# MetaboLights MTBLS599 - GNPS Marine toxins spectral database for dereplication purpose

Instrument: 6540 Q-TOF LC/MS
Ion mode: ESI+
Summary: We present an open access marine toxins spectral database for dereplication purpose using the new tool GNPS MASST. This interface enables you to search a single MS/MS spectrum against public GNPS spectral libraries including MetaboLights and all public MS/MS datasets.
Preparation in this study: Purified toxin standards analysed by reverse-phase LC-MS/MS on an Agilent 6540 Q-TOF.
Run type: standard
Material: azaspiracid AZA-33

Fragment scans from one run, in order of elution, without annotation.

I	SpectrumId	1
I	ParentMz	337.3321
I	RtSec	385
M/Z & INTENSITY \\
62.928 & 23 \\
67.054 & 19 \\
69.069 & 22 \\
70.065 & 14 \\
71.049 & 17 \\
71.085 & 30 \\
73.027 & 18 \\
77.038 & 15 \\
79.054 & 11 \\
81.069 & 19 \\
83.085 & 12 \\
85.100 & 12 \\
87.044 & 17 \\
89.059 & 100 \\
91.054 & 31 \\
95.085 & 16 \\
109.100 & 11 \\
133.086 & 23 \\
$$$$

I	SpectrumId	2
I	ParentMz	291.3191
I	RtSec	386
M/Z & INTENSITY \\
62.928 & 28 \\
67.054 & 21 \\
69.069 & 20 \\
70.065 & 17 \\
71.049 & 13 \\
71.085 & 32 \\
73.028 & 17 \\
77.038 & 17 \\
81.069 & 21 \\
83.085 & 15 \\
85.101 & 14 \\
87.044 & 19 \\
89.059 & 100 \\
91.054 & 30 \\
93.069 & 12 \\
95.084 & 21 \\
109.100 & 11 \\
133.085 & 17 \\
$$$$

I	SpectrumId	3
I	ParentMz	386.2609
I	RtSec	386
M/Z & INTENSITY \\
62.928 & 26 \\
64.927 & 13 \\
67.054 & 22 \\
69.069 & 21 \\
70.065 & 17 \\
71.049 & 14 \\
71.085 & 31 \\
73.028 & 17 \\
77.038 & 14 \\
79.054 & 13 \\
81.069 & 22 \\
83.085 & 13 \\
85.100 & 15 \\
87.043 & 15 \\
89.059 & 100 \\
91.054 & 23 \\
95.085 & 18 \\
133.085 & 16 \\
$$$$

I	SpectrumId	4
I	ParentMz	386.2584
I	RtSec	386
M/Z & INTENSITY \\
62.929 & 25 \\
67.054 & 19 \\
69.069 & 25 \\
70.065 & 16 \\
71.049 & 14 \\
71.085 & 29 \\
73.027 & 16 \\
77.038 & 14 \\
79.054 & 13 \\
81.069 & 19 \\
83.085 & 13 \\
85.101 & 14 \\
87.043 & 16 \\
89.059 & 100 \\
91.054 & 23 \\
95.085 & 22 \\
109.100 & 14 \\
133.085 & 18 \\
$$$$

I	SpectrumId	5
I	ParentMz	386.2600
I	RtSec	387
M/Z & INTENSITY \\
60.045 & 11 \\
62.928 & 28 \\
67.054 & 28 \\
69.070 & 25 \\
70.065 & 20 \\
71.048 & 16 \\
71.085 & 37 \\
73.028 & 19 \\
77.038 & 15 \\
81.069 & 19 \\
83.085 & 12 \\
85.101 & 18 \\
87.043 & 20 \\
89.059 & 100 \\
91.054 & 24 \\
95.085 & 23 \\
109.100 & 17 \\
133.085 & 18 \\
$$$$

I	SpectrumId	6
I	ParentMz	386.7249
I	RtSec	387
M/Z & INTENSITY \\
62.923 & 27 \\
67.048 & 19 \\
69.063 & 25 \\
70.059 & 17 \\
71.042 & 16 \\
71.078 & 33 \\
73.021 & 14 \\
77.031 & 17 \\
79.047 & 12 \\
81.062 & 21 \\
83.077 & 18 \\
85.093 & 12 \\
87.035 & 15 \\
89.051 & 100 \\
91.045 & 17 \\
95.076 & 18 \\
109.090 & 14 \\
133.073 & 20 \\
$$$$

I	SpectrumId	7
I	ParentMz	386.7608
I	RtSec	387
M/Z & INTENSITY \\
62.928 & 26 \\
67.054 & 21 \\
69.069 & 23 \\
70.065 & 14 \\
71.049 & 14 \\
71.085 & 39 \\
73.028 & 23 \\
77.038 & 18 \\
79.054 & 14 \\
81.069 & 24 \\
83.085 & 16 \\
87.043 & 16 \\
89.059 & 100 \\
91.053 & 19 \\
93.069 & 14 \\
95.085 & 19 \\
109.101 & 14 \\
133.086 & 18 \\
$$$$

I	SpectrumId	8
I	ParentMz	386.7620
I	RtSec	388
M/Z & INTENSITY \\
62.929 & 25 \\
67.053 & 27 \\
69.069 & 29 \\
70.065 & 13 \\
71.049 & 13 \\
71.085 & 42 \\
73.028 & 19 \\
77.038 & 20 \\
79.053 & 14 \\
81.069 & 21 \\
83.085 & 13 \\
85.101 & 23 \\
87.043 & 14 \\
89.059 & 100 \\
91.053 & 14 \\
95.085 & 24 \\
109.100 & 14 \\
133.085 & 20 \\
$$$$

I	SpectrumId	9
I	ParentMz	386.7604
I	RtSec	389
M/Z & INTENSITY \\
62.928 & 25 \\
67.054 & 23 \\
69.069 & 31 \\
70.065 & 18 \\
71.049 & 14 \\
71.085 & 45 \\
73.028 & 19 \\
77.038 & 17 \\
79.054 & 15 \\
81.070 & 26 \\
83.085 & 22 \\
85.100 & 19 \\
87.043 & 15 \\
89.059 & 100 \\
91.054 & 16 \\
95.085 & 27 \\
109.100 & 15 \\
133.086 & 16 \\
$$$$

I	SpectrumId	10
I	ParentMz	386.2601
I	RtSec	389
M/Z & INTENSITY \\
62.928 & 27 \\
67.054 & 22 \\
69.069 & 31 \\
70.065 & 16 \\
71.085 & 48 \\
73.028 & 21 \\
77.038 & 20 \\
79.054 & 13 \\
81.069 & 22 \\
83.085 & 20 \\
85.100 & 25 \\
87.043 & 16 \\
89.059 & 100 \\
91.054 & 15 \\
93.069 & 13 \\
95.085 & 23 \\
109.100 & 17 \\
133.085 & 16 \\
$$$$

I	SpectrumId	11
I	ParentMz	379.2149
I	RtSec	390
M/Z & INTENSITY \\
62.922 & 31 \\
67.047 & 27 \\
69.063 & 35 \\
70.058 & 16 \\
71.041 & 16 \\
71.078 & 48 \\
73.021 & 24 \\
77.031 & 20 \\
81.061 & 30 \\
83.077 & 15 \\
85.092 & 19 \\
87.035 & 17 \\
89.051 & 100 \\
91.045 & 18 \\
93.060 & 15 \\
95.075 & 26 \\
109.090 & 15 \\
133.072 & 19 \\
$$$$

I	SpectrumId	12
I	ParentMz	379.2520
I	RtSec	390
M/Z & INTENSITY \\
62.928 & 25 \\
67.054 & 21 \\
69.069 & 27 \\
70.065 & 16 \\
71.049 & 12 \\
71.085 & 43 \\
73.028 & 23 \\
77.038 & 16 \\
79.054 & 15 \\
81.069 & 26 \\
83.085 & 19 \\
85.101 & 13 \\
87.044 & 16 \\
89.059 & 100 \\
91.053 & 17 \\
95.085 & 23 \\
109.101 & 14 \\
133.086 & 21 \\
$$$$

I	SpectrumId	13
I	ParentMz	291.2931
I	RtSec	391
M/Z & INTENSITY \\
62.923 & 25 \\
67.048 & 25 \\
69.063 & 26 \\
70.059 & 18 \\
71.043 & 15 \\
71.079 & 38 \\
73.022 & 22 \\
77.032 & 15 \\
79.047 & 13 \\
81.062 & 25 \\
83.078 & 17 \\
85.093 & 16 \\
89.051 & 100 \\
91.046 & 16 \\
95.077 & 20 \\
107.075 & 12 \\
109.091 & 14 \\
133.074 & 18 \\
$$$$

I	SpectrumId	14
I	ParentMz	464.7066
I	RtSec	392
M/Z & INTENSITY \\
62.928 & 26 \\
67.054 & 22 \\
69.069 & 23 \\
70.065 & 20 \\
71.048 & 15 \\
71.085 & 30 \\
73.028 & 18 \\
77.038 & 18 \\
79.054 & 14 \\
81.069 & 20 \\
83.085 & 18 \\
85.100 & 16 \\
87.043 & 18 \\
89.059 & 100 \\
91.054 & 18 \\
95.085 & 21 \\
109.100 & 16 \\
133.085 & 24 \\
$$$$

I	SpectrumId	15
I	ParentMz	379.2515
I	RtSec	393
M/Z & INTENSITY \\
60.081 & 13 \\
62.929 & 28 \\
67.053 & 22 \\
69.069 & 25 \\
70.065 & 19 \\
71.049 & 19 \\
71.085 & 29 \\
73.027 & 21 \\
77.038 & 16 \\
81.069 & 23 \\
83.085 & 14 \\
87.043 & 19 \\
89.059 & 100 \\
91.054 & 16 \\
95.085 & 22 \\
133.085 & 22 \\
197.079 & 15 \\
283.261 & 15 \\
$$$$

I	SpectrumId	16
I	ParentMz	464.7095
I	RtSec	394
M/Z & INTENSITY \\
60.080 & 20 \\
62.928 & 26 \\
67.054 & 18 \\
69.069 & 23 \\
70.066 & 14 \\
71.049 & 18 \\
71.085 & 30 \\
73.028 & 20 \\
81.069 & 21 \\
83.085 & 12 \\
85.100 & 11 \\
87.043 & 17 \\
89.059 & 100 \\
91.054 & 13 \\
95.085 & 22 \\
109.100 & 13 \\
133.085 & 21 \\
283.262 & 12 \\
$$$$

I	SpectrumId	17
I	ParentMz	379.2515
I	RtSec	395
M/Z & INTENSITY \\
60.080 & 28 \\
62.928 & 20 \\
67.054 & 20 \\
69.069 & 22 \\
71.049 & 19 \\
71.085 & 29 \\
73.028 & 18 \\
77.038 & 16 \\
79.053 & 14 \\
81.069 & 21 \\
83.085 & 16 \\
85.100 & 12 \\
87.044 & 16 \\
89.059 & 100 \\
91.053 & 13 \\
95.085 & 22 \\
133.086 & 19 \\
197.080 & 12 \\
$$$$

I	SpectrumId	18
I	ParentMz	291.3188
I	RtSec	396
M/Z & INTENSITY \\
60.080 & 19 \\
62.929 & 16 \\
67.054 & 20 \\
69.069 & 22 \\
70.065 & 14 \\
71.049 & 14 \\
71.085 & 27 \\
73.028 & 16 \\
81.069 & 19 \\
83.085 & 15 \\
85.100 & 14 \\
87.043 & 13 \\
89.059 & 100 \\
91.054 & 15 \\
95.085 & 17 \\
109.100 & 13 \\
133.086 & 22 \\
197.080 & 14 \\
$$$$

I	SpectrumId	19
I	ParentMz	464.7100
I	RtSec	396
M/Z & INTENSITY \\
60.081 & 17 \\
62.928 & 23 \\
67.054 & 23 \\
69.069 & 22 \\
71.048 & 19 \\
71.085 & 32 \\
73.028 & 23 \\
77.038 & 14 \\
81.069 & 26 \\
83.084 & 16 \\
85.100 & 13 \\
87.043 & 15 \\
89.059 & 100 \\
91.053 & 15 \\
93.069 & 13 \\
95.085 & 19 \\
133.085 & 28 \\
197.080 & 17 \\
$$$$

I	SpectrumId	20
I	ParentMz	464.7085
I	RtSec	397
M/Z & INTENSITY \\
60.080 & 11 \\
62.928 & 17 \\
67.053 & 18 \\
69.069 & 20 \\
70.065 & 12 \\
71.048 & 17 \\
71.085 & 29 \\
73.028 & 16 \\
77.038 & 11 \\
81.069 & 15 \\
83.085 & 11 \\
85.101 & 11 \\
87.043 & 13 \\
89.059 & 100 \\
95.085 & 17 \\
109.100 & 10 \\
133.085 & 21 \\
197.080 & 12 \\
$$$$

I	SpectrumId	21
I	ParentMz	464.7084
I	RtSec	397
M/Z & INTENSITY \\
62.928 & 17 \\
67.054 & 17 \\
69.069 & 19 \\
70.065 & 14 \\
71.049 & 13 \\
71.085 & 30 \\
73.028 & 19 \\
79.054 & 11 \\
81.069 & 19 \\
83.085 & 13 \\
85.101 & 13 \\
87.044 & 11 \\
89.059 & 100 \\
91.054 & 11 \\
95.085 & 18 \\
109.100 & 13 \\
133.085 & 22 \\
283.263 & 12 \\
$$$$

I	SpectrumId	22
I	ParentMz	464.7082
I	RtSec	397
M/Z & INTENSITY \\
60.080 & 11 \\
62.928 & 17 \\
67.054 & 17 \\
69.069 & 21 \\
71.049 & 12 \\
71.085 & 31 \\
73.028 & 17 \\
73.064 & 10 \\
77.038 & 13 \\
81.069 & 16 \\
83.085 & 14 \\
85.101 & 14 \\
87.044 & 15 \\
89.059 & 100 \\
91.054 & 13 \\
93.069 & 11 \\
95.085 & 16 \\
133.085 & 22 \\
$$$$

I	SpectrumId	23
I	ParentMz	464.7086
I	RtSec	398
M/Z & INTENSITY \\
62.928 & 16 \\
67.053 & 19 \\
69.069 & 18 \\
70.065 & 11 \\
71.049 & 16 \\
71.085 & 29 \\
73.028 & 16 \\
77.038 & 10 \\
81.069 & 18 \\
83.085 & 12 \\
85.100 & 13 \\
87.043 & 14 \\
89.059 & 100 \\
91.054 & 10 \\
95.085 & 14 \\
109.100 & 9 \\
133.085 & 20 \\
197.080 & 11 \\
$$$$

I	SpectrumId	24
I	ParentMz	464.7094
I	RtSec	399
M/Z & INTENSITY \\
62.928 & 18 \\
67.054 & 19 \\
69.069 & 13 \\
70.064 & 11 \\
71.048 & 10 \\
71.085 & 21 \\
73.028 & 16 \\
77.038 & 12 \\
81.069 & 15 \\
83.085 & 12 \\
85.100 & 8 \\
87.044 & 12 \\
89.059 & 100 \\
91.054 & 11 \\
95.085 & 12 \\
109.101 & 9 \\
133.085 & 21 \\
283.262 & 9 \\
$$$$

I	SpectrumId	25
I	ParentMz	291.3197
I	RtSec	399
M/Z & INTENSITY \\
62.928 & 15 \\
67.054 & 12 \\
69.069 & 14 \\
70.065 & 9 \\
71.048 & 8 \\
71.085 & 24 \\
73.028 & 13 \\
77.038 & 8 \\
81.069 & 12 \\
83.085 & 10 \\
85.101 & 11 \\
87.044 & 10 \\
89.059 & 100 \\
91.054 & 9 \\
95.085 & 12 \\
109.101 & 8 \\
133.085 & 19 \\
283.262 & 8 \\
$$$$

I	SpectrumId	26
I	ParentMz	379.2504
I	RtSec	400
M/Z & INTENSITY \\
62.928 & 16 \\
67.054 & 15 \\
69.069 & 16 \\
70.065 & 8 \\
71.048 & 9 \\
71.085 & 19 \\
73.028 & 17 \\
77.038 & 10 \\
81.069 & 13 \\
83.085 & 10 \\
85.100 & 9 \\
87.044 & 13 \\
89.059 & 100 \\
91.054 & 7 \\
95.085 & 10 \\
109.100 & 9 \\
133.085 & 18 \\
283.262 & 7 \\
$$$$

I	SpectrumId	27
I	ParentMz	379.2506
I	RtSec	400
M/Z & INTENSITY \\
62.928 & 13 \\
67.054 & 13 \\
69.069 & 11 \\
70.065 & 8 \\
71.049 & 9 \\
71.085 & 19 \\
73.028 & 14 \\
77.038 & 8 \\
79.053 & 8 \\
81.069 & 13 \\
83.085 & 9 \\
87.043 & 10 \\
89.059 & 100 \\
91.054 & 7 \\
95.085 & 9 \\
109.100 & 8 \\
133.085 & 15 \\
283.261 & 7 \\
$$$$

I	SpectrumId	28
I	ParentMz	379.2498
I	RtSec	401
M/Z & INTENSITY \\
62.928 & 13 \\
67.054 & 14 \\
69.069 & 13 \\
70.064 & 9 \\
71.049 & 7 \\
71.085 & 16 \\
73.028 & 11 \\
77.038 & 8 \\
81.069 & 15 \\
83.085 & 10 \\
85.101 & 8 \\
87.044 & 13 \\
89.059 & 100 \\
91.054 & 8 \\
95.085 & 14 \\
109.100 & 8 \\
133.085 & 15 \\
283.263 & 8 \\
$$$$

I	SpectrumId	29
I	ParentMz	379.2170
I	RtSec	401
M/Z & INTENSITY \\
62.923 & 16 \\
67.048 & 14 \\
69.063 & 14 \\
70.058 & 9 \\
71.043 & 10 \\
71.079 & 21 \\
73.021 & 9 \\
79.047 & 7 \\
81.062 & 15 \\
83.078 & 7 \\
85.093 & 9 \\
87.035 & 10 \\
89.051 & 100 \\
91.046 & 7 \\
95.076 & 11 \\
109.090 & 7 \\
133.073 & 18 \\
283.237 & 7 \\
$$$$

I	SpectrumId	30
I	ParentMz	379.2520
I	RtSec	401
M/Z & INTENSITY \\
62.928 & 14 \\
67.054 & 11 \\
69.069 & 11 \\
70.065 & 8 \\
71.049 & 9 \\
71.085 & 21 \\
73.028 & 10 \\
77.038 & 9 \\
81.069 & 13 \\
83.085 & 9 \\
85.101 & 9 \\
87.043 & 11 \\
89.059 & 100 \\
91.054 & 9 \\
95.085 & 13 \\
109.100 & 8 \\
133.085 & 15 \\
283.262 & 9 \\
$$$$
